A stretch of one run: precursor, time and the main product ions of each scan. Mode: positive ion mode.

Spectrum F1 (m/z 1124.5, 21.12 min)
753.2:20 779.2:62 879.3:25 881.2:24 937.1:26 981.1:46 992.3:141 1025.4:21 1052.4:36 1062.4:34 1080.3:999 1096.3:93 1106.3:161 1124.3:327

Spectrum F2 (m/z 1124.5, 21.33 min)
607.1:26 647.2:20 779.2:69 879.2:48 881.4:44 963.3:26 979.3:23 981.1:28 992.3:92 1025.2:48 1052.3:27 1062.3:86 1080.3:999 1096.4:79 1106.4:119 1124.3:327

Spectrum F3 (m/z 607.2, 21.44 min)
315.1:556 320.5:21 322.7:24 324.2:20 333.7:38 335.1:35 342.5:22 346.0:43 347.1:24 348.3:27 349.3:55 350.3:55 351.5:100 352.8:200 353.7:241 354.8:999 355.5:520 356.3:41 607.0:171

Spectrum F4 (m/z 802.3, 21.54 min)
363.1:6 458.0:7 464.1:39 501.6:5 520.2:49 545.4:17 758.4:51 759.3:9 784.3:134 785.3:33 802.3:999

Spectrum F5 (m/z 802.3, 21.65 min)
464.1:31 520.2:61 521.1:8 545.3:26 546.2:7 740.2:10 758.4:64 759.4:25 784.3:146 785.3:43 802.3:999

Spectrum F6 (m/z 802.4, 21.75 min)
464.1:46 465.0:6 501.2:6 520.2:52 521.2:11 545.3:18 740.2:6 758.4:62 759.4:27 784.3:122 785.4:56 802.3:999

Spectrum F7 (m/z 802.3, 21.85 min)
457.9:5 464.1:39 502.1:8 520.2:69 521.1:9 545.2:29 546.2:5 758.3:62 759.4:20 784.4:201 785.5:48 802.3:999

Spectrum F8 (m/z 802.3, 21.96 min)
458.0:7 464.1:27 502.2:6 520.1:56 545.2:23 758.4:46 759.4:10 784.4:174 785.4:42 802.4:999

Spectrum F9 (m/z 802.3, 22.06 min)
458.0:7 464.1:34 502.1:16 520.1:55 521.2:8 545.2:21 740.2:8 758.4:80 759.5:29 784.3:136 785.3:52 802.3:999

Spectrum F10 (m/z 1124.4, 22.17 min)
647.1:21 779.2:76 879.3:65 881.2:34 948.3:21 963.3:28 981.3:53 992.3:79 1025.2:25 1052.4:42 1062.3:92 1078.5:21 1080.3:999 1096.4:81 1106.4:161 1124.4:310

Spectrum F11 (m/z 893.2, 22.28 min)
515.0:28 569.1:39 688.2:94 689.2:22 724.2:32 745.3:118 760.1:316 761.1:57 778.0:21 789.2:30 790.3:22 817.2:313 818.2:78 821.2:999 822.2:176 825.1:26 857.2:673 861.1:113

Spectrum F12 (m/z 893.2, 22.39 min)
497.2:34 514.9:22 569.1:24 587.1:55 688.2:72 745.4:170 746.4:28 760.1:299 761.0:24 778.1:24 781.3:23 789.2:43 799.3:29 816.7:26 817.3:286 818.3:50 821.2:999 822.3:93 848.9:25 857.2:646 861.2:111 862.3:22

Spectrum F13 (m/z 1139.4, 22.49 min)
794.2:54 894.3:41 994.4:37 996.4:26 1007.2:48 1067.4:22 1077.3:61 1080.3:25 1093.6:24 1094.6:47 1095.4:999 1111.2:60 1121.4:181 1139.3:423

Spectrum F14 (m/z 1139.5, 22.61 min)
794.2:21 894.2:52 896.3:44 952.1:20 994.4:29 996.2:33 1007.3:110 1022.3:20 1040.4:22 1077.4:59 1093.4:23 1094.5:52 1095.4:999 1111.4:59 1121.3:159 1139.4:727

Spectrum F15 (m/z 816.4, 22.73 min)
478.0:32 479.1:7 516.2:11 534.1:52 535.2:17 545.3:19 772.4:63 773.5:15 798.4:118 799.4:58 816.4:999

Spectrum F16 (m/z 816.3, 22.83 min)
478.1:35 516.2:6 534.1:48 535.2:7 545.3:24 546.2:5 772.4:44 773.4:25 789.4:5 798.4:119 799.4:48 816.3:999

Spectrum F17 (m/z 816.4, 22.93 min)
478.1:29 534.2:44 535.1:10 545.2:13 546.2:6 772.3:53 773.4:24 798.4:124 799.4:38 816.3:999

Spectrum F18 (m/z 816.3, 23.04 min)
472.2:9 478.2:23 534.1:61 535.1:6 545.3:21 772.4:48 773.4:16 798.4:108 799.4:41 816.3:999

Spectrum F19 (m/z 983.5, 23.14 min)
449.2:6 562.3:12 658.3:5 689.3:34 743.4:25 760.4:6 772.3:11 774.4:6 802.5:20 810.3:7 828.5:6 856.5:173 883.4:5 939.4:17 955.5:172 983.5:999

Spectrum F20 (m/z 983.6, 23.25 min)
616.4:7 658.2:8 689.4:43 743.4:20 772.4:10 774.5:7 802.4:11 816.4:8 828.6:6 856.4:141 869.3:11 939.4:11 955.5:141 983.5:999

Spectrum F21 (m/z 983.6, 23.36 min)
531.2:6 616.3:7 658.3:7 689.4:25 743.5:16 760.4:10 772.4:8 774.4:5 802.5:18 810.6:7 816.4:7 828.4:9 856.4:150 869.4:12 883.5:5 885.5:14 939.5:19 955.6:114 983.5:999

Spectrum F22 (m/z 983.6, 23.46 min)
689.4:41 743.4:15 774.5:8 802.5:18 828.3:7 856.5:133 869.5:5 884.7:7 885.6:5 939.6:16 955.5:137 983.5:999

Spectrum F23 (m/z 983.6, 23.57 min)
531.1:8 689.4:40 743.4:11 772.3:7 774.5:11 802.4:11 810.6:9 830.2:8 856.5:147 869.5:9 885.5:7 939.5:17 955.6:142 983.5:999

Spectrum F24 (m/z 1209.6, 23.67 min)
1137.6:93 1145.6:41 1149.5:129 1165.5:21 1177.5:999 1181.6:359 1209.5:543

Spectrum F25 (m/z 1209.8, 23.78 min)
1105.5:21 1137.4:86 1145.5:40 1149.6:133 1150.6:25 1165.6:27 1177.6:999 1178.5:81 1181.5:320 1182.5:37 1209.6:835

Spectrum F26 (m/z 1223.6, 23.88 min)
1151.6:78 1159.6:47 1163.6:118 1179.5:33 1191.6:999 1195.6:309 1223.6:343

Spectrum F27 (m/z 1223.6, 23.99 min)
1151.6:73 1159.5:29 1163.6:123 1190.9:21 1191.6:999 1195.6:310 1223.6:531

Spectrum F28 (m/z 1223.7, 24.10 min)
1151.6:96 1159.6:48 1163.6:132 1164.7:26 1179.7:34 1191.6:999 1192.6:135 1195.6:318 1196.6:40 1223.6:400

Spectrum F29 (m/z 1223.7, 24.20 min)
1151.6:82 1159.6:43 1163.7:116 1179.6:28 1191.6:999 1192.6:104 1195.6:294 1196.6:34 1223.6:411

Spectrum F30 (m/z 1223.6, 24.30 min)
1092.6:23 1151.6:91 1159.6:35 1163.6:133 1179.6:24 1191.6:999 1195.6:301 1223.6:293

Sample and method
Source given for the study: six distinct collections of cyanobacteria
Acquired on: LCQ Classic
Preparation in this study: Cyanobacterial extracts fractionated into nine fractions by polarity; LC-MS/MS on an LCQ Classic.
Fraction: I
Dataset: Molecular networking as a dereplication strategy-Figure 3
Repository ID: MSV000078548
